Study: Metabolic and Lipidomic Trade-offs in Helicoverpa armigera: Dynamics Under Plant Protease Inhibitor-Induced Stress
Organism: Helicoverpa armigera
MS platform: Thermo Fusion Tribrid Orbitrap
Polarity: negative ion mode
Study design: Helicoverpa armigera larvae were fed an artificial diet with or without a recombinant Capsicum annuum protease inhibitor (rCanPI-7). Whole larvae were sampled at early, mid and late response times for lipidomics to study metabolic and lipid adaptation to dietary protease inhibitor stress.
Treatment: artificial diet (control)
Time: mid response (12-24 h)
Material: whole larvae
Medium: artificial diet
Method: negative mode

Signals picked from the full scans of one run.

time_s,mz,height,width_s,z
55,329.2454,4.2e4,13,1
55,985.5036,3.7e4,11,1
55,299.1980,3.3e4,9,-
55,329.2432,3.2e4,13,1
55,484.3036,3.1e4,13,-
55,293.0497,2.9e4,9,-
55,481.1829,2.8e4,14,-
55,365.2103,2.6e4,16,-
55,557.2956,2.6e4,9,-
55,371.2078,2.3e4,14,-
55,536.2639,2.1e4,14,-
55,357.2287,2.1e4,41,-
55,411.2394,2.0e4,9,-
55,542.3709,1.8e4,7,-
55,247.0442,1.8e4,7,-
55,509.2850,1.5e4,11,-
55,415.2105,1.4e4,13,-
55,939.4971,1.3e4,9,-
55,414.2500,1.2e4,11,-
55,324.2186,1.2e4,7,-
55,291.1003,1.1e4,13,-
55,385.2240,1.0e4,14,-
55,534.2487,1.0e4,7,-
55,595.3350,9.7e3,11,-
56,400.2708,8.6e4,12,1
56,307.1919,6.4e4,25,1
56,507.2484,5.6e4,11,1
56,395.2207,4.6e4,11,1
56,362.1726,3.3e4,9,-
56,355.2130,3.2e4,18,1
56,353.1971,2.5e4,18,-
56,449.2553,2.0e4,12,-
56,506.2858,2.0e4,12,-
56,349.1872,1.6e4,14,-
56,657.4602,1.4e4,14,-
56,441.2620,1.3e4,9,-
56,390.2421,1.3e4,9,-
56,305.1760,1.3e4,13,-
56,373.2234,1.2e4,20,-
56,606.3537,1.2e4,7,-
56,282.0710,1.1e4,20,-
58,500.2773,9.0e4,12,1
58,457.2449,8.0e4,9,1
58,375.1945,6.2e4,11,1
58,331.1135,5.5e4,20,1
58,630.3618,2.8e4,11,-
58,447.1666,2.7e4,11,1
58,311.1870,2.6e4,14,-
58,612.3373,2.3e4,11,-
58,511.2687,2.3e4,11,-
58,611.2850,2.1e4,16,1
58,281.1761,1.8e4,23,-
58,543.2802,1.5e4,14,-
58,565.3241,1.4e4,18,-
58,473.2400,1.4e4,18,-
58,270.1714,1.4e4,20,-
58,258.1714,1.1e4,9,-
58,341.1372,1.1e4,9,-
58,367.2129,1.0e4,16,-
60,407.2207,4.0e4,11,1
60,325.1637,2.4e4,11,-
60,479.2656,2.3e4,16,-
60,369.2397,2.2e4,20,-
60,309.1713,1.9e4,41,-
60,465.2087,1.9e4,14,-
60,600.3529,1.9e4,9,-
60,332.1252,1.7e4,9,-
60,266.0762,1.7e4,20,-
60,296.1871,1.4e4,16,-
60,589.2855,1.2e4,9,-
60,517.2663,1.2e4,21,-
60,278.0825,1.1e4,7,-
60,540.3298,1.1e4,9,-
62,253.1448,4.7e4,12,1
62,313.2023,3.5e4,16,-
62,291.1969,2.2e4,14,-
62,312.0817,2.0e4,16,-
62,499.3281,1.9e4,23,-
62,355.2494,1.8e4,18,-
62,357.2649,1.7e4,25,-
62,353.2335,1.5e4,21,-
62,648.3142,1.4e4,12,-
62,516.2636,1.4e4,12,-
62,497.0809,1.1e4,14,-
62,273.2074,1.0e4,9,-
62,477.0748,9.9e3,11,-
64,471.0624,9.6e4,9,1
64,503.2869,4.5e4,18,1
64,374.2453,4.5e4,11,1
64,262.0750,2.6e4,9,-
64,222.0498,2.2e4,25,-
64,465.2499,1.9e4,9,-
64,493.2901,1.9e4,9,-
64,264.9347,1.7e4,27,-
64,343.2492,1.7e4,18,-
64,401.9952,1.6e4,23,-
64,497.3038,1.6e4,11,-
64,339.2178,1.3e4,23,-
64,646.2983,1.1e4,7,-
64,585.0400,1.1e4,9,-
64,489.2037,1.0e4,7,-
64,622.3346,1.0e4,18,-
64,475.0565,1.0e4,9,-
65,329.0475,9.5e4,9,-
65,457.2812,7.9e4,11,1
65,399.2027,4.8e4,18,1
65,659.2613,4.8e4,20,1
65,581.3703,3.4e4,7,1
65,501.2707,3.1e4,14,-
65,392.2579,2.7e4,12,-
65,531.2817,2.6e4,9,-
65,503.2420,1.8e4,12,-
65,271.1918,1.6e4,20,-
65,514.3025,1.5e4,9,-
65,529.3029,1.4e4,12,-
65,296.1481,1.3e4,7,-
65,469.9830,1.1e4,20,-
65,377.1953,1.1e4,14,-
65,591.2589,1.1e4,14,-
65,348.8962,1.0e4,25,-
65,541.3137,1.0e4,7,-
65,489.2589,9.6e3,9,-
65,441.9860,9.4e3,18,-
65,416.8838,9.4e3,20,-
67,429.2497,8.4e4,14,1
67,458.2401,8.3e4,12,1
67,477.3074,5.9e4,11,1
67,555.2274,5.4e4,12,1
67,480.2608,5.1e4,11,1
67,387.2756,4.5e4,14,1
67,523.1569,4.3e4,12,1
67,509.2373,3.9e4,12,1
67,463.2321,2.9e4,9,-
67,515.2871,2.8e4,11,1
67,297.2074,2.6e4,21,-
67,542.3452,2.2e4,11,1
67,419.2211,1.7e4,12,-
67,290.0374,1.6e4,21,-
67,417.1829,1.4e4,9,-
67,372.1852,1.4e4,7,-
67,495.2967,1.3e4,21,-
67,471.2601,1.2e4,37,-
67,327.9935,1.1e4,18,-
67,484.8713,1.0e4,20,-
69,707.4753,4.0e4,9,1
69,523.3121,3.9e4,11,1
69,421.2370,2.6e4,20,-
69,311.2115,2.3e4,25,-
69,689.4281,1.9e4,9,-
69,332.9221,1.8e4,23,-
69,283.1376,1.7e4,11,-
69,325.2136,1.7e4,18,-
69,311.2324,1.6e4,12,-
69,385.2600,1.4e4,23,-
69,386.0214,1.3e4,21,-
69,413.2185,1.2e4,9,-
69,358.0248,1.1e4,20,-
69,613.3008,1.1e4,9,-
69,252.1607,9.3e3,9,-
71,351.2179,5.9e4,11,1
71,567.2584,4.5e4,12,1
71,299.2230,4.4e4,14,1
71,547.2589,3.1e4,14,1
71,463.1724,2.5e4,16,-
71,450.2712,2.3e4,14,-
71,267.1142,2.0e4,11,-
71,301.1577,1.8e4,11,-
71,531.1597,1.8e4,11,-
71,400.9096,1.6e4,20,-
71,699.5066,1.5e4,11,1
71,236.1055,1.2e4,12,-
71,488.2754,1.2e4,12,-
71,635.3811,1.1e4,7,-
71,369.1818,1.0e4,16,-
73,384.2760,5.7e4,20,-
73,475.2108,5.3e4,9,1
73,447.1982,4.8e4,18,1
73,395.1850,4.3e4,16,1
73,494.2895,4.0e4,12,-
73,492.2375,3.4e4,12,-
73,515.1867,2.2e4,18,-
73,335.2230,2.1e4,12,-
73,655.3351,2.0e4,12,1
73,531.2583,1.8e4,12,-
73,505.2220,1.2e4,7,-
73,352.0988,1.2e4,7,-
73,359.2265,1.1e4,14,-
73,583.1734,1.1e4,12,-
73,408.9584,1.0e4,9,-
74,448.1748,3.9e4,11,-
74,513.0916,3.9e4,11,-
74,582.3430,3.2e4,11,1
74,540.2487,2.7e4,9,-
74,410.1409,2.2e4,20,-
74,470.1955,2.2e4,9,-
74,387.2867,1.8e4,11,-
74,697.4097,1.8e4,7,-
74,521.2166,1.7e4,9,-
74,395.2165,1.6e4,9,-
74,499.1718,1.5e4,11,-
74,491.2058,1.3e4,7,-
74,389.2550,1.1e4,34,-
76,661.2621,9.4e4,12,1
76,459.2971,8.2e4,14,1
76,263.1656,7.6e4,11,1
76,502.2931,5.8e4,14,1
76,559.2622,5.3e4,12,1
76,507.2484,3.9e4,11,1
76,535.3135,3.8e4,12,1
76,411.1487,3.4e4,14,-
76,545.1622,3.4e4,9,-
76,267.1969,3.4e4,27,-
76,729.2499,3.3e4,14,1
76,575.2361,2.9e4,11,1
76,423.2703,2.8e4,9,-
76,627.2496,2.4e4,12,1
76,677.2359,2.3e4,14,-
76,423.2739,2.3e4,12,-
76,593.2466,1.8e4,12,-
76,643.2238,1.8e4,11,-
76,685.2621,1.8e4,14,-
76,394.1459,1.7e4,16,-
76,568.2105,1.7e4,11,-
76,745.2236,1.7e4,12,-
76,437.2550,1.5e4,11,-
76,470.2668,1.5e4,14,-
76,254.1765,1.4e4,12,-
76,427.3179,1.3e4,11,-
76,404.3021,1.3e4,11,-
76,417.1690,1.2e4,9,-
76,423.3088,1.2e4,7,-
76,695.2377,1.2e4,7,-
76,600.3391,1.2e4,12,-
76,564.2350,1.2e4,18,-
76,797.2377,1.1e4,16,-
76,578.3571,1.1e4,12,-
76,653.4291,9.7e3,21,-
76,711.2112,9.7e3,9,-
76,1017.5683,9.4e3,11,-
78,363.2545,3.8e4,11,1
78,459.2639,3.1e4,11,-
78,456.1465,2.9e4,20,-
78,523.3209,2.7e4,16,1
78,333.1355,2.2e4,11,-
78,309.1541,2.2e4,16,-
78,847.5818,2.1e4,9,-
78,709.4914,1.8e4,9,-
78,471.3334,1.4e4,35,-
78,553.2451,1.4e4,7,-
78,586.2409,1.4e4,14,-
78,481.2460,1.4e4,9,-
78,689.4434,1.3e4,7,-
78,523.2123,1.2e4,11,-
78,295.1918,1.2e4,30,-
78,379.2254,1.2e4,16,-
78,676.2108,1.1e4,18,-
78,501.2810,1.1e4,9,-
78,569.3256,1.1e4,18,-
80,312.0690,6.6e4,9,-
80,510.2846,4.7e4,14,1
80,579.3950,4.5e4,11,1
80,347.1997,4.2e4,20,1
80,422.2324,3.9e4,14,1
80,699.4259,3.4e4,7,1
80,288.2265,2.4e4,18,-
80,608.2231,2.4e4,20,1
80,505.3028,2.2e4,21,-
80,593.3021,2.0e4,11,-
80,424.2479,1.7e4,11,-
80,721.4489,1.6e4,11,-
80,461.2547,1.3e4,28,-
80,583.2707,9.9e3,7,-
80,609.3845,9.3e3,7,-
81,425.2668,7.1e4,14,1
81,540.2355,6.3e4,18,-
81,365.1409,4.7e4,16,1
81,607.4231,3.5e4,12,1
81,737.5348,3.1e4,11,1
81,759.5167,2.4e4,11,1
81,468.3087,2.3e4,12,-
81,468.2377,2.1e4,14,-
81,437.2682,2.0e4,14,-
81,702.4716,1.9e4,7,-
81,409.2714,1.5e4,14,-
81,701.5229,1.5e4,12,-
81,385.2795,1.4e4,20,-
81,294.0568,1.2e4,11,-
81,627.3406,1.2e4,9,-
81,481.2816,1.2e4,12,-
81,441.1817,1.2e4,25,-
81,469.2418,1.1e4,11,-
81,652.5173,1.1e4,9,-
83,611.4002,9.1e4,11,1
83,550.2238,8.4e4,14,1
83,376.2348,6.3e4,12,1
83,647.4522,5.3e4,12,1
83,398.2555,5.2e4,14,1
83,453.3230,4.1e4,14,1
83,623.4542,3.9e4,21,1
83,473.2221,3.1e4,12,1
83,854.4823,2.7e4,11,1
83,311.5995,2.2e4,11,-
83,633.3821,2.2e4,11,-
83,314.8918,2.0e4,11,-
83,341.2338,2.0e4,39,-
83,532.2694,1.9e4,14,-
83,929.5029,1.7e4,11,1
83,427.2325,1.5e4,14,-
83,314.2269,1.5e4,11,-
83,581.2746,1.3e4,16,-
83,414.1662,1.2e4,12,-
83,420.2376,1.1e4,11,-
83,426.3232,1.1e4,16,-
85,435.2971,9.0e4,12,1
85,413.1646,8.8e4,14,1
85,314.2360,7.2e4,12,-
85,465.1879,6.4e4,14,1
85,412.1566,6.2e4,16,-
85,717.4555,4.7e4,11,1
85,472.2477,4.5e4,16,-
85,396.1616,4.5e4,16,-
85,382.2605,4.2e4,14,1
85,314.2301,4.0e4,11,-
85,665.4418,4.0e4,9,1
85,398.2167,3.9e4,14,1
85,703.5386,3.1e4,9,-
85,313.2224,3.0e4,11,-
85,560.3003,2.7e4,18,-
85,490.2910,2.7e4,14,-
85,495.2043,2.2e4,12,-
85,496.3056,2.1e4,16,-
85,436.2826,2.0e4,14,-
85,311.2364,1.9e4,20,-
85,785.4434,1.9e4,12,1
85,411.2159,1.6e4,14,-
85,549.2751,1.5e4,12,-
85,450.2982,1.4e4,12,-
85,801.4173,1.3e4,7,-
85,715.4397,1.3e4,9,-
85,403.2706,1.2e4,12,-
85,325.2388,1.2e4,20,-
85,853.4306,1.1e4,12,-
85,387.1715,1.1e4,7,-
85,876.4647,1.1e4,12,-
85,479.3025,1.1e4,23,-
85,452.2875,1.0e4,14,-
85,335.2210,1.0e4,12,-
87,517.2018,8.9e4,14,1
87,371.1976,5.6e4,14,1
87,533.1757,4.1e4,16,1
87,443.1971,3.4e4,12,1
87,502.2586,2.7e4,14,1
87,451.2711,2.7e4,11,-
87,601.1635,2.7e4,16,1
87,511.1851,2.3e4,14,-
87,359.2446,2.1e4,14,-
87,579.1727,1.9e4,14,-
87,439.1852,1.9e4,14,-
87,669.1512,1.7e4,14,-
87,433.1980,1.5e4,14,-
87,647.1603,1.4e4,14,-
87,541.2391,1.3e4,20,-
87,564.2932,1.3e4,12,-
87,481.1518,1.2e4,12,-
87,683.2594,1.1e4,23,-
87,626.2662,1.1e4,12,-
87,683.5122,1.0e4,7,-
89,313.2518,9.5e4,14,-
89,585.1895,4.1e4,12,1
89,272.0363,3.0e4,12,-
89,458.1622,2.9e4,18,1
89,301.2389,2.9e4,14,-
89,525.3356,2.8e4,18,-
89,506.2527,1.8e4,18,-
89,558.2781,1.5e4,18,-
89,281.2127,1.3e4,27,-
89,507.1730,1.3e4,12,-
89,433.1284,1.3e4,20,-
89,455.2425,1.2e4,11,-
89,391.2263,1.2e4,18,-
89,394.2968,1.1e4,11,-
89,737.1393,9.5e3,11,-
90,405.2418,4.8e4,12,1
90,516.2739,3.8e4,12,1
90,653.1771,1.9e4,14,-
90,473.2510,1.1e4,16,-
90,561.3040,9.4e3,11,-
92,582.3425,8.3e4,14,1
92,448.2475,7.0e4,12,1
92,494.2893,4.3e4,14,1
92,413.2550,3.9e4,12,1
92,248.9608,3.3e4,11,-
92,386.2917,3.1e4,14,-
92,384.9357,3.0e4,11,-
92,403.2262,2.7e4,14,-
92,641.4653,2.5e4,35,-
92,378.9189,2.3e4,11,-
92,481.3179,2.0e4,30,-
92,452.9233,1.8e4,9,-
92,394.8917,1.7e4,12,-
